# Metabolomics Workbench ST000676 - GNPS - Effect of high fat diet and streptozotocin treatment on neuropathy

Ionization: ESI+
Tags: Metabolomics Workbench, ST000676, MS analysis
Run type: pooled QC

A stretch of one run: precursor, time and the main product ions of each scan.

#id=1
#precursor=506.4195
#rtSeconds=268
mass | rel_int %
:-: | :-:
88.1120 | 78
116.1457 | 7
227.2074 | 6
321.1294 | 9
377.1154 | 13
377.1914 | 25
433.2472 | 6
489.2193 | 7
489.3162 | 33
506.4243 | 100
$$$$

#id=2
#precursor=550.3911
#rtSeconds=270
mass | rel_int %
:-: | :-:
145.0985 | 3
165.0903 | 100
179.1027 | 7
205.1212 | 12
221.1813 | 3
283.1989 | 4
428.3090 | 4
429.3781 | 46
487.4463 | 8
490.2492 | 8
490.2603 | 3
497.4444 | 12
509.2109 | 3
515.4351 | 9
515.4600 | 3
533.2844 | 6
533.4127 | 9
533.4550 | 20
533.4852 | 6
$$$$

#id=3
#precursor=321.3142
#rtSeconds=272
mass | rel_int %
:-: | :-:
67.0551 | 1
69.0795 | 3
83.0888 | 4
95.0928 | 3
135.1148 | 2
149.0242 | 7
163.1466 | 3
191.0736 | 3
303.2290 | 4
321.3138 | 100
$$$$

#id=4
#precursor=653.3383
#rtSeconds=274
mass | rel_int %
:-: | :-:
241.0693 | 3
243.0738 | 2
245.1014 | 3
353.1972 | 8
447.1569 | 6
447.1764 | 10
447.2041 | 1
597.2838 | 4
653.3365 | 100
$$$$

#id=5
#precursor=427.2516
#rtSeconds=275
mass | rel_int %
:-: | :-:
88.1115 | 1
105.0300 | 2
164.9867 | 17
179.0006 | 16
247.0608 | 14
261.0724 | 11
329.1404 | 3
383.1867 | 3
427.2526 | 100
$$$$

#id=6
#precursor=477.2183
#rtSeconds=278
mass | rel_int %
:-: | :-:
215.1447 | 8
223.0521 | 11
243.1739 | 3
271.2052 | 12
279.1151 | 24
305.0351 | 11
335.1774 | 50
361.0975 | 32
417.1597 | 100
477.2172 | 6
$$$$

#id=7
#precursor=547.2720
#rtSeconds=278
mass | rel_int %
:-: | :-:
59.0617 | 3
59.0714 | 1
547.2697 | 100
$$$$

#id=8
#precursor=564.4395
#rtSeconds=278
mass | rel_int %
:-: | :-:
104.1058 | 3
124.9924 | 1
564.4401 | 100
$$$$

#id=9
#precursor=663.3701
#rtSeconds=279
mass | rel_int %
:-: | :-:
184.0724 | 64
185.0781 | 9
186.0730 | 13
279.1175 | 11
495.2698 | 14
607.3912 | 12
621.2814 | 8
621.3131 | 41
622.3181 | 63
643.2817 | 20
643.2996 | 20
663.3761 | 100
$$$$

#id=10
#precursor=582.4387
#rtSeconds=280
mass | rel_int %
:-: | :-:
129.0564 | 5
147.0656 | 3
223.0576 | 7
279.1122 | 13
395.3080 | 6
413.3271 | 35
431.3357 | 46
453.1003 | 6
453.1268 | 10
509.1827 | 28
547.4083 | 20
565.2482 | 100
565.4112 | 50
565.4657 | 5
582.4462 | 11
$$$$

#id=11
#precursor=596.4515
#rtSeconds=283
mass | rel_int %
:-: | :-:
145.0504 | 1
151.0749 | 30
151.0868 | 7
184.0731 | 5
399.3900 | 19
417.3701 | 44
543.4073 | 11
579.4697 | 17
579.4840 | 9
596.4534 | 100
$$$$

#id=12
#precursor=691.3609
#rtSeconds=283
mass | rel_int %
:-: | :-:
71.0610 | 21
184.0716 | 4
691.3679 | 100
$$$$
